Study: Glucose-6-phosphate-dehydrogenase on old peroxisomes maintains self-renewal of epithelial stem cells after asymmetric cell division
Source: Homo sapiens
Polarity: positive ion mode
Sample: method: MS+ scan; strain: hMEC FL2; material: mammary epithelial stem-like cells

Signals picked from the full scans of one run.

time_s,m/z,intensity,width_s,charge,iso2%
1306,877.800,5.0e5,10,-,-
1306,876.800,4.5e5,18,-,-
1306,902.800,2.9e5,12,-,-
1306,850.700,2.3e5,12,1,-
1318,904.800,3.9e5,12,1,-
1318,879.800,3.0e5,8,-,-
1318,878.700,2.3e5,10,-,-
1318,930.800,1.6e5,10,1,-
1320,878.800,2.8e5,18,-,-
1320,852.800,7.7e4,12,-,-
1330,906.800,1.8e5,12,1,-
1330,933.800,5.9e4,8,-,-
1332,932.900,7.1e4,12,-,-
1332,880.800,6.7e4,20,-,-
1332,829.800,1.4e4,18,-,-
1342,934.900,4.8e4,16,-,-
1342,986.900,4.3e4,12,-,-
1342,908.800,3.3e4,10,1,-
1342,935.800,2.4e4,8,-,-
1344,960.900,2.3e4,18,-,-
1351,988.900,5.0e4,10,1,-
1351,962.800,3.4e4,12,-,-
1351,963.900,2.9e4,6,-,-
1359,990.900,1.5e4,20,1,-
1361,964.900,5.4e3,8,-,-
1375,553.400,2.9e3,26,-,-
1377,680.400,4.3e3,22,-,-
1389,548.400,2.4e3,16,-,-
1420,663.400,1.7e3,20,-,-
1420,420.900,1.3e3,18,-,-
1430,413.100,2.3e3,16,-,-
1442,404.100,1.2e3,16,-,-
1454,681.400,1.9e3,14,-,-
1454,422.200,1.6e3,10,-,-
1456,400.200,1.2e3,26,-,-
1503,427.200,2.7e3,18,-,-
1515,402.200,1.9e3,12,-,-
1523,680.400,2.7e3,33,-,-
1534,450.200,1.6e3,14,-,-
1538,413.100,1.8e3,20,-,-
1546,419.200,1.6e3,26,-,-
1560,413.200,2.5e3,35,-,-
1566,553.400,1.8e3,26,-,-
1582,427.200,1.5e3,28,-,-
1587,430.900,7.1e3,14,-,-
1591,634.700,1.3e3,14,-,-
1593,566.800,3.1e3,26,-,-
1609,413.200,1.6e3,24,-,-
1635,430.400,1.8e3,20,-,-
1637,413.100,1.1e3,12,-,-
1646,431.200,1.0e3,18,-,-
1674,405.100,8.9e2,16,-,-
1705,430.400,1.9e3,16,-,-
1705,404.200,8.8e2,20,-,-
1709,416.200,7.3e2,16,-,-
1753,430.400,1.4e3,10,-,-
1757,427.200,9.4e2,18,-,-
1770,413.200,1.5e3,55,-,-
1782,404.200,8.1e2,20,-,-
1784,416.200,1.1e3,16,-,-
1818,413.200,1.5e3,31,-,-
1818,401.200,6.4e2,16,-,-
1839,429.100,6.9e2,12,-,-
1853,404.100,7.8e2,16,-,-
1869,419.100,6.0e2,16,-,-
1884,408.200,8.3e2,12,-,-
1898,403.200,9.4e2,18,-,-
1900,402.200,1.5e3,10,-,-
